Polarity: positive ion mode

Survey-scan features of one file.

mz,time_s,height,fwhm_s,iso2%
346.299,627,2.4e1,4,-
139.991,627,2.0e1,4,-
111.984,627,1.9e1,4,-
126.970,627,5.5e0,5,-
404.338,628,2.2e1,5,-
520.293,628,3.8e1,5,-
381.270,628,3.4e1,7,-
117.956,628,9.1e0,3,-
568.230,628,6.1e0,4,-
696.400,629,1.0e1,4,-
125.975,629,5.1e0,4,-
100.012,629,9.1e0,8,-
241.885,630,1.8e1,5,-
404.331,630,1.4e1,4,-
733.295,630,1.0e1,5,-
367.153,631,2.7e1,6,-
154.992,631,1.5e1,3,-
700.354,631,2.3e1,8,-
101.507,631,4.1e0,12,-
367.647,632,1.1e1,3,-
493.279,632,5.1e0,3,-
731.296,632,3.1e1,7,-
154.997,633,1.3e1,3,-
112.960,634,1.1e1,7,-
309.215,634,8.1e0,5,-
145.956,634,9.1e0,5,-
102.034,634,4.1e0,4,-
117.962,635,8.2e0,4,-
477.285,635,4.5e1,13,-
452.252,635,1.7e1,4,-
130.971,636,3.9e1,16,-
100.006,636,8.4e0,4,-
124.959,636,5.1e0,4,-
492.279,637,2.6e1,10,-
159.971,637,1.2e1,7,-
111.524,637,2.3e1,6,-
367.639,637,1.0e1,4,-
101.076,637,9.9e0,3,-
701.350,637,7.2e0,5,-
102.028,637,5.1e0,3,-
728.312,637,5.1e0,5,-
182.993,638,1.3e1,4,-
114.023,638,5.1e0,3,-
139.989,638,2.9e1,13,-
261.223,638,1.8e1,8,-
293.211,638,1.3e1,5,-
595.305,638,6.1e0,3,-
109.024,638,5.1e0,4,-
112.966,639,8.4e0,4,-
733.332,639,6.1e0,6,-
694.421,639,2.9e1,3,-
335.262,639,2.6e1,11,-
254.922,639,5.1e0,4,-
112.521,640,1.4e1,11,-
730.298,640,3.2e1,6,-
245.886,640,5.1e0,4,-
128.955,641,3.8e1,61,-
140.966,641,8.1e0,6,-
101.010,641,6.1e0,10,-
184.986,642,2.4e1,4,-
111.983,642,2.0e1,6,-
699.349,643,2.7e1,6,-
494.340,643,5.1e0,5,-
169.978,643,1.3e1,4,-
186.967,644,3.1e1,3,-
100.012,644,8.9e0,6,-
498.299,644,6.1e0,5,-
366.374,644,6.1e0,4,-
304.889,644,5.1e0,3,-
115.967,645,2.5e1,24,-
113.017,645,1.3e1,12,-
368.136,645,1.0e1,4,-
699.369,645,3.0e1,5,-
182.988,646,1.8e1,4,-
521.255,646,7.9e0,4,-
366.150,647,8.1e0,4,-
102.127,647,6.1e0,4,-
154.993,647,1.9e1,14,-
731.294,647,1.9e1,5,-
186.964,648,4.5e1,10,-
577.280,648,2.4e1,9,-
595.294,648,1.6e1,7,-
515.321,648,8.1e0,4,-
101.078,648,7.8e0,5,-
130.972,648,3.1e1,4,-
153.009,648,6.5e0,5,-
125.976,648,6.1e0,5,-
261.222,649,1.0e1,5,-
165.987,649,7.7e0,4,-
130.968,649,3.5e1,28,-
139.994,650,3.3e1,5,-
143.964,650,2.3e1,15,-
153.985,650,7.5e0,4,-
278.223,650,2.8e1,6,-
112.518,650,1.5e1,10,-
158.006,650,1.5e1,12,-
144.980,651,9.4e0,4,-
492.276,651,1.3e1,9,-
452.252,651,9.1e0,3,-
101.072,651,8.1e0,4,-
241.893,652,1.7e1,3,-
159.967,652,1.1e1,7,-
113.012,652,1.4e1,4,-
169.978,652,1.1e1,6,-
100.010,652,9.1e0,4,-
477.279,653,2.0e1,6,-
140.996,653,1.8e1,6,-
114.970,653,1.2e1,4,-
142.994,653,8.1e0,4,-
110.020,654,3.7e1,50,-
303.884,654,8.5e0,4,-
102.125,654,4.1e0,4,-
521.278,655,9.1e0,4,-
142.968,655,5.1e0,5,-
110.523,655,6.1e0,4,-
115.967,656,2.3e1,9,-
146.978,657,7.1e0,7,-
469.247,657,7.1e0,5,-
412.213,657,5.1e0,3,-
112.521,658,1.1e1,3,-
366.377,658,1.0e1,3,-
140.993,658,1.6e1,5,-
139.989,659,3.2e1,9,-
117.959,659,1.0e1,6,-
142.991,660,1.1e1,6,-
153.007,660,5.1e0,3,-
186.964,661,4.3e1,7,-
112.517,661,1.4e1,3,-
278.226,661,2.0e1,4,-
127.968,661,5.1e0,4,-
351.152,661,5.1e0,3,-
117.967,663,9.0e0,4,-
143.961,664,3.0e1,11,-
117.936,664,7.1e0,3,-
101.508,664,7.1e0,4,-
112.520,664,1.7e1,5,-
102.031,664,6.1e0,4,-
578.279,664,5.1e0,5,-
109.019,664,4.1e0,5,-
471.187,665,7.1e0,5,-
102.035,665,5.2e0,7,-
619.257,666,1.3e1,5,-
223.996,666,9.1e0,5,-
100.961,666,5.1e0,5,-
633.214,666,2.6e1,4,-
241.885,666,2.1e1,6,-
140.998,667,1.6e1,5,-
145.957,667,1.0e1,5,-
186.962,667,3.4e1,5,-
368.151,667,5.1e0,5,-
561.278,668,1.7e1,6,-
102.097,668,4.1e0,5,-
635.213,669,2.7e1,7,-
110.018,669,3.5e1,6,-
186.965,670,3.8e1,7,-
637.216,670,1.7e1,9,-
112.962,670,1.3e1,7,-
144.987,670,8.1e0,5,-
125.969,670,6.8e0,8,-
139.991,671,3.7e1,15,-
163.995,671,5.1e0,3,-
115.967,672,2.5e1,5,-
113.014,672,1.4e1,5,-
165.989,672,1.1e1,5,-
101.016,672,5.1e0,7,-
140.996,673,1.9e1,5,-
505.269,673,1.5e1,3,-
114.971,673,6.1e0,4,-
110.020,673,3.7e1,18,-
337.281,673,2.6e1,5,-
145.929,674,1.2e1,7,-
101.073,674,1.0e1,11,-
111.981,675,1.2e1,9,-
124.961,675,6.6e0,7,-
114.016,675,5.8e0,4,-
482.330,675,1.6e1,3,-
488.251,676,2.0e1,5,-
140.962,676,1.2e1,3,-
633.209,676,2.5e1,9,-
128.952,676,2.3e1,6,-
140.997,676,1.7e1,5,-
117.963,676,9.2e0,5,-
144.984,676,6.1e0,5,-
143.962,677,2.4e1,8,-
112.522,677,1.7e1,5,-
149.016,677,7.1e0,6,-
637.203,677,1.2e1,2,-
100.009,678,1.2e1,4,-
145.960,678,1.1e1,7,-
293.214,678,1.0e1,8,-
560.163,678,9.1e0,5,-
261.230,679,8.1e0,5,-
140.958,679,6.3e0,6,-
523.284,679,2.7e1,4,-
460.289,679,1.7e1,3,-
300.986,679,6.1e0,7,-
469.124,680,1.1e1,4,-
112.955,680,1.0e1,5,-
620.276,680,6.1e0,6,-
460.282,681,1.7e1,4,-
982.552,681,9.1e0,6,-
223.993,681,6.9e0,3,-
111.520,682,1.9e1,4,-
111.523,682,2.6e1,12,-
469.244,682,2.6e1,5,-
287.635,683,2.9e1,4,-
636.220,683,1.6e1,4,-
548.301,683,1.0e1,4,-
635.204,683,4.6e1,6,-
288.633,683,2.0e1,5,-
114.022,683,1.0e1,6,-
452.246,684,3.3e1,16,-
143.964,684,2.6e1,11,-
104.111,684,5.1e0,3,-
489.250,684,2.4e1,3,-
471.144,684,1.9e1,4,-
597.310,684,9.1e0,3,-
548.815,684,4.1e0,5,-
522.877,685,8.3e0,5,-
101.507,685,6.1e0,4,-
102.127,685,5.1e0,3,-
354.284,685,2.0e1,3,-
497.317,685,1.6e1,5,-
169.984,685,1.2e1,7,-
412.206,686,2.0e1,3,-
278.630,686,1.3e1,2,-
158.009,686,1.2e1,4,-
140.965,686,5.1e0,4,-
241.888,687,2.3e1,11,-
561.267,687,1.9e1,4,-
111.984,687,1.2e1,4,-
580.288,687,3.6e1,12,-
128.952,687,2.3e1,7,-
115.966,687,1.7e1,3,-
289.627,687,9.1e0,7,-
201.015,687,5.1e0,4,-
544.790,687,4.1e0,6,-
635.212,688,2.9e1,5,-
287.132,688,1.0e1,5,-
355.289,688,9.2e0,6,-
412.217,688,1.9e1,3,-
229.058,688,6.9e0,3,-
282.910,688,6.1e0,6,-
163.996,688,5.1e0,7,-
117.958,689,8.9e0,5,-
482.319,689,8.9e0,6,-
261.226,690,3.6e1,3,-
111.521,690,3.3e1,3,-
165.984,690,1.2e1,6,-
571.248,690,1.1e1,4,-
278.627,690,1.0e1,7,-
489.271,690,1.7e1,5,-
262.229,690,1.2e1,3,-
480.302,691,3.0e1,4,-
544.268,691,7.1e0,3,-
338.277,692,1.3e1,5,-
169.985,692,9.1e0,4,-
568.236,693,1.6e1,4,-
130.012,693,6.1e0,5,-
507.290,693,1.4e1,6,-
286.120,693,8.1e0,4,-
115.964,694,2.4e1,3,-
101.014,694,7.1e0,3,-
532.356,694,2.3e1,5,-
575.241,694,5.1e0,3,-
469.234,695,2.2e1,7,-
101.505,695,6.1e0,4,-
523.279,696,3.7e1,6,-
637.212,696,7.1e0,5,-
143.963,696,2.1e1,4,-
354.283,697,2.4e1,4,-
156.993,697,1.7e1,3,-
619.271,697,1.5e1,3,-
101.068,697,8.1e0,6,-
532.347,698,1.7e1,3,-
460.289,698,1.4e1,4,-
112.521,698,1.3e1,5,-
480.300,699,2.2e1,6,-
243.886,699,9.1e0,8,-
110.521,699,8.1e0,7,-
632.199,699,1.1e1,8,-
182.976,700,2.9e1,3,-
143.963,700,2.7e1,5,-
336.277,700,2.3e1,6,-
130.970,700,2.1e1,8,-
165.988,700,1.5e1,4,-
145.957,700,1.3e1,8,-
527.240,700,1.1e1,6,-
139.988,700,3.9e1,5,-
537.304,700,2.1e1,4,-
452.247,701,2.4e1,5,-
532.370,701,1.4e1,5,-
523.290,701,3.6e1,10,-
128.954,701,2.5e1,5,-
108.964,701,4.1e0,4,-
507.277,702,2.0e1,7,-
112.953,702,7.3e0,4,-
521.938,702,6.4e0,6,-
337.275,702,3.8e1,7,-
617.257,703,6.1e0,7,-
280.239,703,1.9e1,6,-
261.229,704,2.8e1,5,-
633.188,704,1.3e1,4,-
158.006,704,1.2e1,2,-
102.132,704,4.1e0,6,-
128.957,704,2.2e1,6,-
635.210,705,1.4e1,4,-
184.985,705,3.4e1,4,-
532.357,705,1.5e1,3,-
100.012,705,1.0e1,7,-
182.985,706,2.6e1,5,-
115.966,706,2.3e1,11,-
111.975,706,8.7e0,3,-
101.009,706,4.1e0,3,-
140.999,707,2.1e1,8,-
113.016,707,1.8e1,14,-
109.523,707,4.1e0,4,-
186.965,707,4.1e1,11,-
101.067,707,9.3e0,3,-
115.969,708,2.3e1,5,-
335.264,709,4.5e1,4,-
111.524,709,3.0e1,8,-
130.972,709,2.0e1,4,-
156.986,709,1.6e1,3,-
101.510,709,6.1e0,9,-
112.962,710,1.1e1,6,-
114.023,710,6.7e0,5,-
101.072,710,1.6e1,2,-
149.954,711,7.1e0,5,-
163.992,711,6.1e0,4,-
128.954,711,2.8e1,9,-
577.401,712,1.7e1,4,-
127.967,712,8.1e0,2,-
142.968,712,6.1e0,5,-
100.016,712,1.2e1,4,-
114.014,713,5.1e0,5,-
117.957,713,1.0e1,4,-
139.990,714,3.7e1,9,-
130.967,714,1.9e1,4,-
182.984,714,1.9e1,5,-
159.964,714,8.1e0,4,-
143.001,714,8.1e0,5,-
467.371,715,3.4e1,6,-
142.993,715,1.6e1,6,-
242.892,715,7.7e0,5,-
109.523,715,4.1e0,4,-
523.291,716,1.9e1,3,-
291.258,716,4.5e1,8,-
223.990,717,1.1e1,5,-
115.971,717,2.3e1,5,-
337.282,717,1.5e1,4,-
100.014,717,1.5e1,3,-
158.003,717,1.3e1,6,-
327.271,717,7.1e0,6,-
498.404,718,4.4e1,8,-
468.389,718,3.9e1,10,-
467.358,718,3.1e1,7,-
358.278,718,2.5e1,5,-
397.339,718,2.0e1,6,-
140.997,718,1.9e1,8,-
117.964,718,1.1e1,3,-
393.326,718,2.3e1,4,-
154.994,718,1.8e1,4,-
130.974,718,1.7e1,3,-
101.010,718,1.0e1,4,-
371.277,719,3.1e1,3,-
367.334,720,2.4e1,7,-
184.992,720,4.1e1,4,-
350.304,721,1.0e1,5,-
327.249,722,1.8e1,3,-
455.392,722,1.5e1,5,-
411.353,722,2.2e1,4,-
499.389,722,2.1e1,3,-
415.215,722,1.3e1,3,-
595.277,722,8.1e0,5,-
423.333,723,3.9e1,4,-
402.293,723,2.9e1,4,-
115.969,723,2.0e1,4,-
511.384,723,1.4e1,7,-
142.989,723,9.1e0,2,-
102.029,723,4.1e0,4,-
277.188,724,3.7e1,7,-
468.382,724,3.6e1,11,-
113.019,724,1.9e1,7,-
112.965,724,1.2e1,5,-
412.359,724,6.1e0,3,-
433.237,725,2.9e1,8,-
358.272,725,2.3e1,7,-
577.405,725,1.2e1,5,-
489.348,725,3.3e1,8,-
532.387,725,1.6e1,4,-
178.995,725,1.1e1,4,-
159.970,725,9.1e0,9,-
579.302,726,4.5e1,21,-
130.970,726,2.1e1,7,-
352.309,726,2.0e1,8,-
493.299,726,1.1e1,5,-
112.963,726,8.1e0,4,-
115.966,726,2.4e1,9,-
140.999,726,1.9e1,10,-
